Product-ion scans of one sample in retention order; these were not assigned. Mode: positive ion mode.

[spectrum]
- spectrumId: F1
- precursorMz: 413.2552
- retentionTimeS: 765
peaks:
107.0778 [31.6]
107.0844 [47.4]
107.0909 [33.3]
109.0584 [30.7]
109.0650 [27.2]
109.0717 [28.1]
109.0783 [28.1]
147.0957 [28.1]
149.0121 [30.7]
150.0295 [30.7]
158.9801 [45.6]
158.9881 [33.3]
159.0682 [29.0]
161.0931 [29.0]
173.0768 [28.1]
173.0851 [33.3]
189.0711 [31.6]
189.0798 [48.2]
189.0886 [37.7]
191.0938 [30.7]
201.0711 [29.8]
241.0280 [50.9]
241.0379 [68.4]
241.0477 [44.7]
267.1687 [32.4]
270.9816 [30.7]
411.6532 [84.2]
411.6790 [100.0]

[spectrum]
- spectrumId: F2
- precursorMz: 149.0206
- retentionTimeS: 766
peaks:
125.0945 [100.0]

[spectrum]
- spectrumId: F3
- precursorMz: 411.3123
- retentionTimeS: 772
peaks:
95.0855 [26.6]
97.0587 [24.0]
109.0717 [21.9]
119.0811 [33.9]
123.1276 [19.3]
133.0739 [26.6]
133.1032 [50.0]
157.0881 [22.9]
159.0762 [34.9]
163.1065 [20.8]
173.0935 [58.8]
185.0840 [21.9]
187.1374 [33.9]
189.0798 [37.5]
197.1281 [20.3]
211.1269 [20.3]
224.1391 [21.4]
268.1662 [100.0]
268.2182 [19.3]
269.1864 [19.8]
411.3182 [29.7]

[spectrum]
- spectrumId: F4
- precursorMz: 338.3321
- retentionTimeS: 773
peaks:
95.0731 [26.0]
95.0793 [75.3]
95.0855 [85.4]
95.0917 [44.9]
97.0525 [15.8]
97.0587 [29.1]
97.0650 [24.0]
97.0900 [42.4]
97.0963 [63.3]
97.1025 [43.0]
97.1088 [15.8]
102.1158 [50.0]
102.1223 [100.0]
102.1287 [91.2]
102.1351 [41.1]
111.0772 [19.0]
114.0757 [26.6]
114.0825 [38.6]
114.0893 [32.9]
114.0961 [18.4]
124.1091 [24.7]
124.1162 [19.0]
125.0945 [23.4]
157.0006 [17.1]
157.0086 [22.2]
192.9507 [18.4]
328.2102 [16.5]
328.2217 [16.5]

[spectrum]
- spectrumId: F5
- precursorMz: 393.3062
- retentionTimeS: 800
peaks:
95.0793 [32.6]
109.0982 [100.0]
111.1174 [35.4]
131.0741 [50.3]
133.1032 [45.1]
155.0809 [36.6]
157.0961 [66.3]
159.1082 [61.1]
171.1106 [77.1]
173.0935 [34.9]
183.1107 [65.1]
195.1092 [32.6]
197.1192 [33.1]
223.1609 [34.3]
227.1346 [85.1]
239.1288 [38.3]
251.1698 [52.6]
253.1464 [41.7]
268.1662 [42.3]
378.2762 [34.9]

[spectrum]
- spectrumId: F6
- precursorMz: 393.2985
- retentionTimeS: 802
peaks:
95.0855 [63.3]
97.0587 [61.7]
97.0650 [63.3]
119.0811 [56.7]
155.0809 [100.0]
159.1162 [70.0]
160.1112 [66.7]
170.1068 [73.3]
171.1023 [61.7]
184.1176 [56.7]
189.0711 [56.7]
195.1092 [66.7]
197.1192 [66.7]
199.1037 [100.0]
214.1273 [76.7]
215.1415 [98.3]
229.1587 [60.0]
237.1686 [76.7]
237.1882 [65.0]
241.1463 [91.7]
267.1687 [63.3]
268.1662 [63.3]
309.2210 [80.0]

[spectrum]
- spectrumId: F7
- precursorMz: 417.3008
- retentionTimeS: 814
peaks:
155.0018 [33.6]
157.0961 [39.4]
158.9801 [36.5]
160.9803 [23.1]
172.1173 [24.0]
177.0007 [31.7]
241.0378 [34.6]
243.0733 [15.4]
270.9711 [17.3]
272.6989 [22.1]
336.0691 [17.3]
411.6532 [96.1]
411.6790 [100.0]
411.7305 [23.1]
411.7563 [89.4]
412.0012 [11.5]
417.3035 [14.4]

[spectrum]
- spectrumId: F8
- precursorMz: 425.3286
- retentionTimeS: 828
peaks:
111.0772 [25.5]
113.0538 [100.0]
125.1300 [20.4]
135.0741 [31.0]
135.0963 [23.1]
135.1110 [20.8]
149.1207 [21.8]
173.0851 [46.3]
175.1131 [28.2]
187.1027 [39.4]
187.1461 [18.5]
189.1148 [21.3]
205.1258 [24.5]
213.1526 [22.7]
225.1481 [21.3]
283.2018 [33.8]
301.2103 [51.9]
411.6532 [38.9]
411.6790 [53.7]
411.7563 [35.2]

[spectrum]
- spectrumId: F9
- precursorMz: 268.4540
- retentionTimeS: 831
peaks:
106.8939 [66.7]
132.0502 [100.0]
134.0795 [66.7]
146.1038 [63.9]
182.0895 [66.7]
207.0221 [50.0]
211.0807 [50.0]
253.1565 [63.9]

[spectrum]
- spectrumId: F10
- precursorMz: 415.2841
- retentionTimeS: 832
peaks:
109.0982 [16.0]
113.0943 [18.1]
179.0258 [12.5]
241.0280 [14.6]
281.0151 [13.9]
283.1805 [13.2]
299.2076 [20.8]
373.7073 [11.1]
411.6532 [50.0]
411.6790 [100.0]
411.7305 [13.9]
411.7563 [55.6]
412.0012 [13.9]

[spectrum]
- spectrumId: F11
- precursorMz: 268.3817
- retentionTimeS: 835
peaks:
106.9201 [87.5]
171.9673 [75.0]
190.1205 [50.0]
252.2378 [100.0]

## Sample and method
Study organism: Fungi
MS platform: micrOTOF
Preparation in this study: Crude extracts of fungal pure cultures analysed by UPLC-HR-ESI-MS/MS on a micrOTOF instrument.
Setting: root endosphere of plants, Europe
Method: UPLC-HR-ESI-MS/MS micrOTOF
Material: crude extract of pure culture
Data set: Metabolomics-based chemotaxonomy of root endophytic fungi - UPLC-HR-ESI-MS/MS dataset
Accession: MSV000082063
